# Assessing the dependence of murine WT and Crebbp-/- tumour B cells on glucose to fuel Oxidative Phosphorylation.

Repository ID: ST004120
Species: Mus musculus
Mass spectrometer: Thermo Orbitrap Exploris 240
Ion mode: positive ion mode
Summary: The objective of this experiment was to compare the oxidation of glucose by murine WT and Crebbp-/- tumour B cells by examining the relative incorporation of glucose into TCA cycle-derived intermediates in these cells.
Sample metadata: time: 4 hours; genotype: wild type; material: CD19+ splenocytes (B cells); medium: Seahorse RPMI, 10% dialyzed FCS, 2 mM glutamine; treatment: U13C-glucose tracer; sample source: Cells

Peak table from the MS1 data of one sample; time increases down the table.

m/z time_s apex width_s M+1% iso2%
98.071 2 7.3e5 4 - -
194.085 8 8.4e5 10 - -
85.076 15 8.6e5 4 - -
98.071 15 5.9e5 4 - -
103.087 15 5.7e5 5 - -
186.124 15 3.6e5 16 - -
124.087 15 2.2e5 8 - -
101.071 15 1.5e5 4 - -
97.076 15 4.3e4 12 - -
194.085 16 8.5e5 13 - -
98.071 18 3.2e5 4 - -
171.115 19 8.4e4 5 - -
85.076 26 7.8e5 5 - -
103.087 26 5.3e5 4 - -
98.071 26 4.3e5 4 - -
124.087 26 1.5e5 5 - -
140.082 26 4.2e4 44 - -
87.055 26 4.2e4 12 - -
194.085 28 8.5e5 5 - -
95.061 29 7.4e5 27 - -
186.124 30 4.0e5 12 - -
339.170 30 6.1e4 9 - -
340.619 30 4.6e4 39 - -
212.108 33 4.3e4 18 - -
472.209 37 3.9e4 61 - -
487.285 40 3.8e4 58 - -
212.089 42 1.9e5 37 - -
85.076 44 9.2e5 4 - -
194.085 44 8.5e5 9 - -
103.087 44 7.9e5 4 - -
98.071 44 3.6e5 4 - -
124.087 44 1.8e5 5 - -
101.071 44 1.6e5 4 - -
339.170 46 8.7e4 17 - -
100.078 46 4.8e4 7 - -
413.683 48 4.3e4 47 - -
172.072 49 7.0e4 10 - -
212.108 50 4.3e4 28 - -
229.180 50 4.1e4 54 - -
194.085 54 8.4e5 4 - -
213.101 54 7.5e4 32 - -
182.190 55 7.1e5 50 13 -
194.085 59 9.1e5 6 - -
536.141 59 4.8e4 58 - -
331.186 59 4.0e4 20 - -
300.144 60 4.7e4 29 - -
212.090 66 2.3e5 16 - -
267.232 67 4.1e4 36 - -
212.101 68 3.0e5 54 - -
342.202 68 8.7e4 5 - -
196.080 68 6.6e4 9 - -
212.138 68 6.0e4 27 - -
212.102 69 3.0e5 11 - -
212.088 69 2.6e5 32 - -
212.106 69 5.8e4 12 - -
439.211 69 5.2e4 11 - -
361.176 69 4.8e4 5 - -
792.575 70 3.0e5 5 37 -
212.090 70 2.9e5 6 - -
280.121 70 1.9e5 7 - -
339.289 70 1.2e5 6 - -
380.174 70 1.1e5 5 - -
394.189 70 1.1e5 8 - -
212.104 70 1.0e5 17 - -
506.205 70 9.5e4 5 - -
858.527 70 6.9e4 4 - -
212.052 70 6.1e4 14 - -
396.169 70 6.0e4 5 - -
318.170 70 4.2e4 13 - -
766.560 71 6.2e5 6 34 -
860.544 71 1.4e5 5 80 -
505.222 71 1.2e5 9 - -
422.185 71 1.1e5 6 - -
863.563 71 9.2e4 5 - -
366.211 71 8.9e4 9 - -
361.274 71 8.8e4 5 - -
438.179 71 6.4e4 6 - -
840.576 72 7.7e5 10 66 22
627.535 72 4.2e5 8 35 -
762.528 72 3.2e5 10 67 28
810.529 72 3.1e5 8 71 -
786.529 72 2.5e5 9 49 -
834.529 72 2.3e5 10 60 -
92.950 72 1.9e5 6 - -
417.159 72 1.3e5 5 - -
605.316 72 1.3e5 5 - -
90.283 72 1.1e5 5 - -
87.616 72 1.1e5 5 - -
434.780 72 9.3e4 5 - -
421.234 72 7.7e4 6 - -
876.560 73 7.1e5 8 51 -
86.952 73 4.3e5 4 - -
760.514 73 4.2e5 10 43 -
879.571 73 3.8e5 7 - -
784.513 73 3.5e5 15 46 -
740.369 73 2.9e5 6 43 -
887.565 73 2.9e5 7 - -
71.038 73 2.8e5 4 - -
880.593 73 2.4e5 13 51 -
90.066 73 2.1e5 16 - -
